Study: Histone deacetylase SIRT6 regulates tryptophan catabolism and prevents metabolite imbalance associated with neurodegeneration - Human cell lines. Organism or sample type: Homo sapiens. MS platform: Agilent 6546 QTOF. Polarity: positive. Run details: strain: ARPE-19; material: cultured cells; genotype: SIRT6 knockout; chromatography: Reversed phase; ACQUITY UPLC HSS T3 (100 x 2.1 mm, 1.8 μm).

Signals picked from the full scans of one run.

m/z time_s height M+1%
215.097 539 2.8e4 -
746.136 539 2.7e4 -
814.301 539 2.5e4 -
852.758 539 2.5e4 92
968.119 539 2.5e4 -
795.949 539 2.5e4 -
873.658 539 2.3e4 -
814.382 539 2.3e4 -
874.251 539 2.1e4 -
833.283 539 2.1e4 -
968.319 539 2.0e4 -
943.372 539 2.0e4 -
243.087 540 1.1e5 -
89.060 540 1.1e5 -
208.190 540 8.2e4 -
895.069 540 5.8e4 -
918.077 540 5.3e4 -
994.468 540 4.5e4 -
795.872 540 3.7e4 -
778.593 540 3.5e4 -
778.568 540 3.4e4 -
918.188 540 3.2e4 88
873.476 540 3.2e4 -
895.271 540 3.0e4 -
852.715 540 2.9e4 -
814.267 540 2.5e4 -
853.187 540 2.4e4 -
918.660 540 2.4e4 -
863.185 540 2.1e4 -
874.175 540 2.1e4 -
896.163 540 2.1e4 -
896.098 540 1.9e4 -
176.070 541 9.3e4 -
373.061 541 8.8e4 -
873.284 541 6.2e4 28
778.542 541 4.9e4 -
895.171 541 4.8e4 -
761.905 541 4.4e4 -
330.227 541 3.4e4 -
761.983 541 3.3e4 -
852.703 541 3.1e4 -
279.120 541 2.8e4 -
762.037 541 2.8e4 -
918.527 541 2.4e4 -
918.433 541 2.2e4 -
987.163 541 1.9e4 -
171.101 542 7.4e4 -
832.814 542 5.1e4 -
967.671 542 4.1e4 -
813.931 542 3.9e4 -
873.447 542 3.8e4 85
895.286 542 2.9e4 -
873.702 542 2.8e4 -
833.248 542 2.5e4 -
918.584 542 2.4e4 -
942.661 542 2.4e4 -
730.889 542 2.3e4 -
267.120 544 3.4e4 -
994.996 544 2.7e4 -
853.138 544 2.5e4 -
257.135 545 4.3e4 -
295.151 545 3.0e4 -
994.236 545 1.9e4 -
933.834 546 1.5e5 33
933.611 546 1.1e5 98
989.999 546 1.1e5 -
934.001 546 1.0e5 64
990.117 546 9.9e4 -
884.685 546 7.3e4 -
935.055 546 7.0e4 45
884.632 546 6.4e4 -
884.579 546 6.1e4 -
991.352 546 5.6e4 69
935.166 546 5.1e4 64
884.843 546 5.1e4 50
989.117 546 4.4e4 -
934.168 546 4.1e4 -
936.275 546 3.7e4 -
989.176 546 3.7e4 -
988.232 546 3.3e4 73
992.525 546 3.3e4 -
936.332 546 3.1e4 -
991.525 546 3.0e4 -
933.444 546 2.9e4 -
840.551 546 2.8e4 -
884.999 546 2.7e4 -
992.702 546 2.6e4 73
993.877 546 2.6e4 88
995.050 546 2.5e4 -
935.331 546 2.5e4 -
994.937 546 2.4e4 -
884.419 546 2.4e4 -
992.760 546 2.3e4 -
840.601 546 2.2e4 -
840.651 546 2.2e4 -
840.399 546 1.9e4 -
988.883 547 1.5e5 79
933.723 547 1.5e5 18
933.667 547 1.4e5 -
988.410 547 1.3e5 -
